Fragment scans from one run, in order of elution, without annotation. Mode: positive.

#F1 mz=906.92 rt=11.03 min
Weak (up to 10%): 226.99 / 702.94 / 771.86 / 863.58
Strong (over 10%): 158.96 / 226.95 / 362.92 / 430.91 / 432.91 / 498.90 / 536.61 / 566.88 / 568.89 / 631.47 / 631.47 / 632.48 / 634.87 / 702.86 / 768.44 / 770.84 / 838.84 / 904.42

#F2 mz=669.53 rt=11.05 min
Weak (up to 10%): 81.18 / 158.96 / 173.15 / 294.93 / 320.81 / 358.33 / 362.93 / 369.20 / 430.91 / 445.32 / 498.90 / 632.47 / 635.35 / 658.49 / 666.45 / 667.40 / 667.48 / 669.35 / 669.62
Strong (over 10%): 226.95 / 631.47 / 669.46

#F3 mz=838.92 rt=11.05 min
Weak (up to 10%): 152.14 / 226.99 / 283.18 / 324.20 / 568.90 / 601.22 / 633.46
Strong (over 10%): 158.96 / 226.95 / 294.94 / 362.93 / 430.91 / 431.92 / 498.90 / 566.89 / 631.47 / 632.48 / 634.88 / 702.87 / 703.86 / 768.45 / 770.84

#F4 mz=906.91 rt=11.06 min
Weak (up to 10%): 456.83
Strong (over 10%): 158.96 / 226.95 / 227.96 / 228.95 / 292.97 / 294.94 / 310.92 / 362.93 / 371.15 / 430.91 / 480.63 / 498.92 / 507.13 / 566.88 / 631.47 / 632.46 / 634.87 / 702.87 / 767.44 / 770.85 / 906.69

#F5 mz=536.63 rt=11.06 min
Weak (up to 10%): 62.80 / 158.97 / 217.26 / 268.31 / 271.32 / 284.81 / 299.06 / 458.55 / 492.56 / 520.58 / 533.33 / 533.80 / 533.87 / 534.35 / 534.57 / 536.43 / 536.72
Strong (over 10%): 282.31 / 284.30 / 286.30 / 534.58 / 536.57

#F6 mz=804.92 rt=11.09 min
Weak (up to 10%): 118.12 / 222.59 / 227.96 / 228.95 / 332.81 / 395.89 / 399.18 / 439.51 / 566.98 / 632.96 / 669.46 / 701.01 / 800.03 / 801.68
Strong (over 10%): 161.65 / 226.95 / 362.93 / 430.92 / 498.89 / 634.88 / 643.10 / 801.58

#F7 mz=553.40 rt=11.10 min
Weak (up to 10%): 216.92 / 352.90 / 499.28 / 550.62 / 551.63 / 553.33
Strong (over 10%): 497.28 / 498.28 / 553.38

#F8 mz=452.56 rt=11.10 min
Weak (up to 10%): 100.37 / 140.67 / 167.14 / 189.09 / 189.97 / 250.96 / 259.03 / 261.01 / 281.68 / 285.28 / 337.83 / 379.37 / 385.23 / 386.19 / 392.37 / 394.20 / 413.27 / 413.30 / 450.50 / 452.40 / 452.81
Strong (over 10%): 452.52

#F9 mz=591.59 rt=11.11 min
Weak (up to 10%): 231.93 / 253.78 / 253.88 / 320.86 / 549.24
Strong (over 10%): 175.08 / 250.89 / 252.87 / 289.91 / 388.85 / 441.21 / 456.84 / 497.27 / 498.28 / 549.35 / 553.34 / 576.56 / 588.55 / 588.59 / 589.38 / 591.41 / 591.53

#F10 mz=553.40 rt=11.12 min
Weak (up to 10%): 226.95 / 352.89 / 417.24 / 420.79 / 515.29 / 550.63 / 551.35 / 551.62 / 553.34
Strong (over 10%): 441.21 / 497.28 / 498.28 / 499.28 / 553.38

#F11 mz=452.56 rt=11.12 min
Weak (up to 10%): 104.71 / 114.49 / 157.89 / 184.88 / 190.98 / 226.95 / 230.25 / 252.88 / 254.29 / 311.33 / 324.37 / 340.35 / 383.17 / 386.86 / 413.27 / 449.36 / 450.20 / 450.33 / 450.47 / 452.31 / 452.74
Strong (over 10%): 452.52

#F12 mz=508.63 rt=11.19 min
Weak (up to 10%): 190.63 / 226.95 / 249.11 / 256.30 / 277.21 / 310.05 / 371.16 / 401.56 / 408.36 / 428.28 / 439.15 / 439.27 / 440.18 / 441.89 / 457.79 / 466.66 / 469.32 / 506.82 / 508.37 / 508.45 / 508.73
Strong (over 10%): 508.58

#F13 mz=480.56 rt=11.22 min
Weak (up to 10%): 113.23 / 158.97 / 175.95 / 212.24 / 218.91 / 226.95 / 228.23 / 256.27 / 257.27 / 300.71 / 334.88 / 343.22 / 347.03 / 357.14 / 362.16 / 400.17 / 441.30 / 448.12 / 462.50 / 480.23 / 480.39
Strong (over 10%): 480.51

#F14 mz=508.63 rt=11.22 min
Weak (up to 10%): 135.00 / 158.96 / 246.05 / 256.28 / 258.28 / 270.32 / 282.29 / 284.30 / 306.90 / 308.88 / 309.17 / 369.01 / 372.17 / 447.91 / 469.34 / 492.54 / 502.84 / 506.34 / 506.53
Strong (over 10%): 371.16 / 439.15 / 508.58

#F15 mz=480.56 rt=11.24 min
Weak (up to 10%): 160.72 / 228.23 / 242.29 / 242.93 / 254.14 / 256.26 / 256.31 / 284.30 / 285.30 / 290.98 / 298.56 / 312.32 / 366.53 / 379.06 / 420.25 / 437.01 / 469.19 / 477.79 / 478.23 / 478.60 / 480.27
Strong (over 10%): 480.51

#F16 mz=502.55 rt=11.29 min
Weak (up to 10%): 115.03 / 130.98 / 158.96 / 185.89 / 190.99 / 226.95 / 232.91 / 252.87 / 253.11 / 333.34 / 342.06 / 362.92 / 388.87 / 443.27 / 454.30 / 470.77 / 500.28 / 500.43 / 502.34
Strong (over 10%): 499.36 / 500.52 / 502.50

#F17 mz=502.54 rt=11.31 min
Weak (up to 10%): 86.47 / 90.97 / 158.96 / 185.89 / 227.95 / 229.08 / 230.92 / 237.20 / 250.96 / 285.94 / 317.21 / 362.94 / 417.73 / 435.56 / 472.39 / 500.57 / 502.34
Strong (over 10%): 184.89 / 226.95 / 320.86 / 500.52 / 502.49

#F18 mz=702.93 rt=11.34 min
Strong (over 10%): 142.94 / 158.96 / 226.95 / 250.92 / 346.12 / 362.93 / 430.91 / 498.90 / 554.22 / 566.89 / 567.89 / 631.46 / 632.47 / 632.56 / 633.47 / 651.75 / 669.45 / 698.98 / 699.48 / 699.99 / 700.47 / 702.60

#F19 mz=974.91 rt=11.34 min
Weak (up to 10%): 127.00 / 216.92 / 237.23 / 379.92 / 449.36 / 465.22 / 494.56 / 502.89 / 632.47 / 633.46 / 838.93 / 913.79 / 932.82 / 971.40
Strong (over 10%): 158.96 / 226.95 / 294.94 / 362.93 / 430.92 / 631.47 / 836.42 / 838.84

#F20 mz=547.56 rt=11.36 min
Weak (up to 10%): 122.10 / 141.83 / 158.96 / 219.19 / 226.95 / 228.83 / 252.88 / 331.17 / 342.07 / 347.49 / 379.91 / 399.25 / 459.49 / 464.51 / 492.53 / 508.36 / 520.85 / 544.55 / 545.37 / 545.53 / 547.35
Strong (over 10%): 547.51

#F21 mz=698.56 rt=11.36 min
Weak (up to 10%): 80.28 / 158.96 / 196.50 / 216.93 / 301.23 / 398.29 / 498.90 / 633.56 / 634.89 / 695.44 / 698.24 / 698.67
Strong (over 10%): 226.95 / 311.29 / 362.93 / 430.91 / 566.89 / 631.47 / 632.47 / 632.55 / 633.48 / 698.49

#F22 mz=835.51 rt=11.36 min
Weak (up to 10%): 173.17 / 701.40
Strong (over 10%): 138.81 / 142.95 / 158.97 / 214.65 / 226.95 / 228.97 / 430.91 / 498.89 / 526.83 / 566.89 / 631.47 / 632.47 / 633.48 / 634.88 / 699.47 / 699.74 / 702.87 / 764.57 / 767.44 / 770.86

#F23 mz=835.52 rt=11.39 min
Weak (up to 10%): 45.53 / 227.95 / 832.60
Strong (over 10%): 158.96 / 226.95 / 226.98 / 240.23 / 362.92 / 430.91 / 498.90 / 566.89 / 631.47 / 632.47 / 633.46 / 634.87 / 699.46 / 702.86 / 767.43 / 768.45 / 770.85 / 831.69 / 835.43

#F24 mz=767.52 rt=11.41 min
Weak (up to 10%): 227.96 / 440.19 / 629.44 / 633.48 / 662.63
Strong (over 10%): 142.94 / 158.96 / 226.95 / 362.93 / 430.91 / 498.90 / 566.89 / 631.47 / 632.48 / 632.56 / 633.57 / 634.87 / 699.45 / 700.46 / 702.85 / 765.50 / 767.44

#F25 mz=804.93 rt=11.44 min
Strong (over 10%): 107.70 / 146.12 / 147.12 / 150.69 / 218.11 / 226.95 / 242.93 / 282.32 / 301.18 / 362.92 / 498.90 / 543.75 / 547.51 / 566.88 / 631.46 / 632.46 / 634.87 / 746.07 / 770.84 / 800.73 / 802.83 / 804.81

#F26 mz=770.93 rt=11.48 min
Weak (up to 10%): 196.94 / 226.21 / 234.97 / 292.96 / 322.27 / 670.57 / 745.86
Strong (over 10%): 91.27 / 158.96 / 226.95 / 362.92 / 430.91 / 498.90 / 566.90 / 586.52 / 631.47 / 632.47 / 633.47 / 634.88 / 701.38 / 767.45 / 768.45

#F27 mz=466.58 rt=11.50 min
Weak (up to 10%): 76.65 / 158.96 / 242.28 / 244.28 / 254.28 / 268.53 / 270.32 / 302.98 / 328.22 / 399.02 / 430.90 / 436.34 / 439.78 / 463.27 / 463.30 / 463.78 / 464.52 / 466.82
Strong (over 10%): 466.32 / 466.53

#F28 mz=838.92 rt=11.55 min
Weak (up to 10%): 567.88 / 768.45 / 805.64 / 838.65 / 838.75 / 838.84
Strong (over 10%): 158.96 / 226.95 / 294.94 / 362.92 / 430.91 / 498.90 / 566.89 / 631.47 / 632.47 / 634.87 / 702.86 / 703.85 / 767.45 / 770.86 / 836.43 / 838.57

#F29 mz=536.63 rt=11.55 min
Weak (up to 10%): 79.02 / 92.68 / 137.13 / 172.86 / 226.95 / 254.28 / 286.34 / 301.16 / 318.80 / 433.93 / 455.79 / 465.78 / 487.82 / 492.56 / 495.53 / 518.48 / 534.32
Strong (over 10%): 284.30 / 467.31 / 469.32 / 534.55 / 536.58

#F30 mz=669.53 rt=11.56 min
Weak (up to 10%): 198.95 / 311.29 / 357.17 / 362.93 / 498.90 / 566.88 / 584.38 / 629.46 / 644.53 / 652.92 / 665.50 / 666.45 / 666.63 / 667.40 / 667.52
Strong (over 10%): 142.94 / 158.96 / 226.95 / 631.47 / 632.47 / 633.47 / 669.46

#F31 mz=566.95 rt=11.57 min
Weak (up to 10%): 108.22 / 156.98 / 214.16 / 256.26 / 257.02 / 270.33 / 298.91 / 363.93 / 402.08 / 494.17 / 498.90 / 519.91 / 564.39 / 564.62
Strong (over 10%): 158.96 / 226.95 / 294.94 / 362.93 / 430.91 / 431.92 / 522.57 / 563.50

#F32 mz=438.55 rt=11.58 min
Weak (up to 10%): 144.09 / 195.80 / 252.87 / 267.19 / 305.17 / 372.18 / 373.18 / 398.03 / 436.44 / 438.26
Strong (over 10%): 371.16 / 438.50

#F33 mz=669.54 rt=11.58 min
Weak (up to 10%): 142.94 / 233.88 / 439.11 / 464.99 / 574.59 / 588.93 / 603.43 / 622.95 / 665.55
Strong (over 10%): 158.97 / 195.14 / 226.95 / 362.93 / 430.91 / 498.90 / 596.88 / 629.44 / 631.47 / 632.48 / 633.47 / 669.46 / 669.62

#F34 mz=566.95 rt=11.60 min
Strong (over 10%): 91.99 / 95.00 / 129.57 / 158.96 / 211.42 / 219.45 / 226.95 / 291.30 / 294.94 / 362.93 / 363.93 / 430.91 / 431.92 / 432.92 / 434.94 / 498.91 / 564.51 / 564.57 / 564.61 / 565.43 / 566.62 / 567.27

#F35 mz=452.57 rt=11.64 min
Weak (up to 10%): 178.09 / 180.98 / 184.89 / 228.27 / 242.29 / 359.13 / 362.92 / 371.17 / 387.09 / 414.27 / 450.24 / 452.82
Strong (over 10%): 452.52

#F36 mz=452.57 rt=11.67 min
Weak (up to 10%): 158.96 / 226.95 / 250.88 / 259.02 / 261.02 / 262.06 / 268.30 / 292.10 / 319.22 / 361.04 / 385.17 / 386.24 / 391.59 / 413.26 / 414.26 / 447.73 / 450.24 / 450.36 / 452.35 / 452.41 / 452.66
Strong (over 10%): 452.52

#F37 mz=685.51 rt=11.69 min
Weak (up to 10%): 149.45 / 178.09 / 265.96 / 301.24 / 315.18 / 370.26 / 384.35 / 428.26 / 447.90 / 495.28 / 522.59 / 573.17 / 631.48 / 632.27 / 682.37 / 683.70 / 685.20 / 685.59 / 685.66 / 685.72
Strong (over 10%): 226.95 / 685.43

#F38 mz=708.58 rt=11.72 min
Weak (up to 10%): 105.07 / 371.16 / 459.87 / 666.44
Strong (over 10%): 221.20 / 226.94 / 362.92 / 405.25 / 439.20 / 466.53 / 495.27 / 496.27 / 551.33 / 552.33 / 607.39 / 609.40 / 663.45 / 664.46 / 665.45 / 706.51 / 708.51 / 708.61

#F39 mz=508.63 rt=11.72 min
Weak (up to 10%): 148.13 / 226.95 / 254.28 / 256.27 / 256.28 / 259.51 / 268.30 / 270.31 / 284.30 / 325.89 / 371.16 / 391.92 / 430.91 / 438.25 / 439.21 / 443.20 / 469.33 / 473.23 / 503.39 / 505.54 / 508.72
Strong (over 10%): 508.58

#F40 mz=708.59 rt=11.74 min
Weak (up to 10%): 362.92 / 363.17 / 440.20 / 480.37 / 497.27 / 553.34 / 566.14 / 607.30 / 687.47 / 705.51
Strong (over 10%): 383.14 / 439.20 / 495.26 / 496.27 / 551.33 / 552.33 / 607.39 / 608.39 / 663.45 / 664.46 / 665.46 / 708.51

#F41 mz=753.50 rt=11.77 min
Weak (up to 10%): 129.99 / 158.97 / 197.88 / 419.26 / 492.55 / 539.35 / 649.62 / 684.24 / 693.36 / 702.85 / 712.39 / 713.38 / 751.75 / 753.55
Strong (over 10%): 226.95 / 685.44 / 686.44 / 687.44 / 709.38 / 710.38 / 711.38 / 753.42

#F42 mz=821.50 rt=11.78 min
Weak (up to 10%): 490.87 / 496.27 / 516.30 / 560.74 / 597.97 / 732.66 / 786.08 / 819.76
Strong (over 10%): 116.58 / 135.09 / 156.14 / 158.97 / 161.11 / 163.12 / 164.14 / 226.95 / 488.83 / 685.43 / 685.50 / 686.44 / 687.44 / 821.60

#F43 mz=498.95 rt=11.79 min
Weak (up to 10%): 294.94 / 430.91 / 495.53 / 496.55 / 496.81
Strong (over 10%): 158.96 / 226.95 / 362.93 / 495.57

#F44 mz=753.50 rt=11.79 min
Weak (up to 10%): 94.07 / 158.97 / 201.96 / 509.57 / 632.43 / 688.45 / 689.80 / 695.35 / 709.47 / 713.38 / 750.51 / 751.45 / 751.64 / 753.42
Strong (over 10%): 226.95 / 685.44 / 686.44 / 687.44 / 709.38 / 710.38 / 711.38 / 712.38

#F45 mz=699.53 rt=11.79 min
Strong (over 10%): 50.34 / 142.94 / 158.97 / 226.95 / 312.30 / 336.94 / 362.93 / 420.88 / 429.00 / 430.91 / 431.92 / 498.90 / 543.47 / 566.88 / 567.90 / 631.47 / 632.47 / 634.87 / 674.42 / 696.63 / 699.18 / 699.46

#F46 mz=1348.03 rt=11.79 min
Weak (up to 10%): 158.96 / 294.96 / 327.45 / 362.93 / 373.34 / 380.61 / 424.73 / 430.91 / 498.90 / 556.88 / 634.87 / 685.51 / 686.02 / 711.23 / 802.81 / 1176.41 / 1347.88
Strong (over 10%): 226.95 / 362.92 / 685.44 / 686.44 / 687.44

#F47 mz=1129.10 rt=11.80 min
Weak (up to 10%): 158.96 / 216.93 / 242.93 / 294.94 / 362.92 / 430.91 / 447.90 / 467.28 / 515.89 / 685.42 / 686.44 / 763.55 / 769.45 / 914.66 / 991.81 / 1060.33 / 1125.89 / 1129.32
Strong (over 10%): 226.95 / 466.53 / 467.54 / 1128.99

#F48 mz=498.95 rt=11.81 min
Weak (up to 10%): 140.31 / 184.89 / 205.39 / 227.95 / 255.29 / 282.35 / 320.86 / 388.84 / 431.89 / 496.35 / 496.65 / 496.96
Strong (over 10%): 158.96 / 226.95 / 294.94 / 362.93 / 430.92 / 495.57 / 496.57 / 496.84

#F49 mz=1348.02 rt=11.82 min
Weak (up to 10%): 116.41 / 270.98 / 352.91 / 362.92 / 498.90 / 567.91 / 668.97 / 683.60 / 687.44 / 688.43 / 702.91 / 1013.40
Strong (over 10%): 158.97 / 226.95 / 430.90 / 510.28 / 645.12 / 685.44 / 686.44 / 702.85 / 1347.84 / 1347.89

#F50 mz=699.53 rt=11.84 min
Strong (over 10%): 54.07 / 142.94 / 158.96 / 226.95 / 286.25 / 291.13 / 311.29 / 362.93 / 430.91 / 498.90 / 513.75 / 566.88 / 629.45 / 631.47 / 632.47 / 633.48 / 634.46 / 634.88 / 664.46 / 696.65 / 699.45 / 699.77

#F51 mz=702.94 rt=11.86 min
Weak (up to 10%): 133.08 / 142.94 / 154.14 / 497.96
Strong (over 10%): 158.96 / 226.95 / 243.56 / 362.93 / 430.91 / 431.91 / 432.92 / 495.27 / 498.90 / 499.92 / 566.90 / 567.94 / 631.46 / 632.47 / 698.99 / 699.47 / 700.46 / 701.41

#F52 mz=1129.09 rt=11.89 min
Weak (up to 10%): 148.76 / 158.96 / 228.95 / 292.60 / 295.13 / 311.93 / 430.96 / 466.47 / 566.88 / 957.85 / 999.55 / 1029.82 / 1108.29
Strong (over 10%): 226.96 / 314.68 / 362.93 / 430.92 / 466.54 / 467.54 / 468.54 / 1046.93 / 1129.03

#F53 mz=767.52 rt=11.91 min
Strong (over 10%): 68.78 / 142.94 / 158.96 / 226.95 / 263.19 / 362.93 / 380.42 / 409.65 / 430.92 / 498.90 / 499.03 / 566.88 / 601.17 / 631.47 / 632.48 / 634.88 / 635.88 / 699.46 / 764.52 / 765.43 / 765.49 / 767.45

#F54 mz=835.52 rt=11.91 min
Weak (up to 10%): 114.74 / 177.14 / 243.18 / 256.97 / 324.34 / 425.11 / 633.47 / 634.49 / 703.88 / 767.44 / 770.84
Strong (over 10%): 158.96 / 175.12 / 226.95 / 362.93 / 430.92 / 566.89 / 631.46 / 632.48 / 634.88 / 702.86 / 835.42

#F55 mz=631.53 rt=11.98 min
Weak (up to 10%): 48.18 / 82.94 / 102.98 / 123.09 / 144.94 / 148.14 / 228.96 / 276.10 / 399.22 / 431.37 / 493.55 / 498.91 / 566.44
Strong (over 10%): 142.94 / 158.96 / 226.95 / 362.93 / 372.09 / 430.92 / 566.91 / 629.46 / 631.47

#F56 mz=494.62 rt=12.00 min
Weak (up to 10%): 101.99 / 158.89 / 158.96 / 160.12 / 174.79 / 223.03 / 235.13 / 240.26 / 242.28 / 249.83 / 270.32 / 290.80 / 312.32 / 338.07 / 357.30 / 362.93 / 373.88 / 400.31 / 485.31 / 492.55
Strong (over 10%): 226.95 / 494.56

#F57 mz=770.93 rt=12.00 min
Weak (up to 10%): 102.15 / 265.98 / 295.95 / 499.01 / 499.91
Strong (over 10%): 158.96 / 226.95 / 362.93 / 430.91 / 498.90 / 566.89 / 568.88 / 631.47 / 632.47 / 633.48 / 634.87 / 699.46 / 702.87 / 767.44 / 770.62 / 770.68 / 770.85

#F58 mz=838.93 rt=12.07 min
Weak (up to 10%): 84.45 / 128.15 / 173.08 / 227.95 / 244.96 / 631.47 / 699.47 / 756.79 / 767.45 / 770.85 / 836.44
Strong (over 10%): 158.96 / 226.95 / 362.93 / 430.92 / 498.90 / 566.89 / 632.48 / 633.48 / 634.87 / 702.86 / 838.59

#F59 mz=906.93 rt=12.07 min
Strong (over 10%): 158.97 / 226.95 / 301.16 / 362.93 / 430.91 / 498.90 / 538.25 / 540.24 / 566.89 / 625.27 / 627.27 / 631.47 / 632.48 / 634.87 / 635.89 / 702.86 / 767.44 / 768.44 / 770.86 / 838.84 / 903.55 / 904.57

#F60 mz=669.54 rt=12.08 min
Weak (up to 10%): 294.94 / 299.27 / 469.62 / 598.88 / 635.89 / 666.63 / 669.59
Strong (over 10%): 158.96 / 226.95 / 311.31 / 362.92 / 364.93 / 430.92 / 466.53 / 583.41 / 629.37 / 631.47 / 632.47 / 633.48 / 666.57 / 669.47 / 669.63

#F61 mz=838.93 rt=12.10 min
Weak (up to 10%): 77.24 / 173.08 / 176.12 / 227.96 / 228.96 / 291.19 / 431.92 / 567.88 / 632.47 / 634.87 / 703.85 / 757.03
Strong (over 10%): 158.96 / 226.95 / 362.93 / 430.92 / 566.89 / 585.44 / 631.48 / 702.86 / 770.85 / 835.43

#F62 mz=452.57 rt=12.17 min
Weak (up to 10%): 144.98 / 150.40 / 158.96 / 226.95 / 234.89 / 257.26 / 259.02 / 315.18 / 317.09 / 371.16 / 385.17 / 385.24 / 412.84 / 414.28 / 426.80 / 437.97 / 450.24 / 452.23 / 452.31
Strong (over 10%): 413.26 / 452.52

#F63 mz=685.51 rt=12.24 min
Weak (up to 10%): 91.05 / 99.64 / 200.95 / 226.88 / 226.95 / 365.33 / 402.33 / 429.34 / 430.91 / 467.53 / 498.91 / 523.60 / 615.58 / 682.25 / 682.32 / 682.38 / 682.70 / 683.43 / 683.57 / 683.74 / 685.66
Strong (over 10%): 685.44

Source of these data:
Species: Cyanobacteria
Mass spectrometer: maXis
Preparation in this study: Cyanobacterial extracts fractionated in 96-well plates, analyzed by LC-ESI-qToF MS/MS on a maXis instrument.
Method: LC-ESI-qToF MS/MS, maXis
Dataset: Cyanobacteria
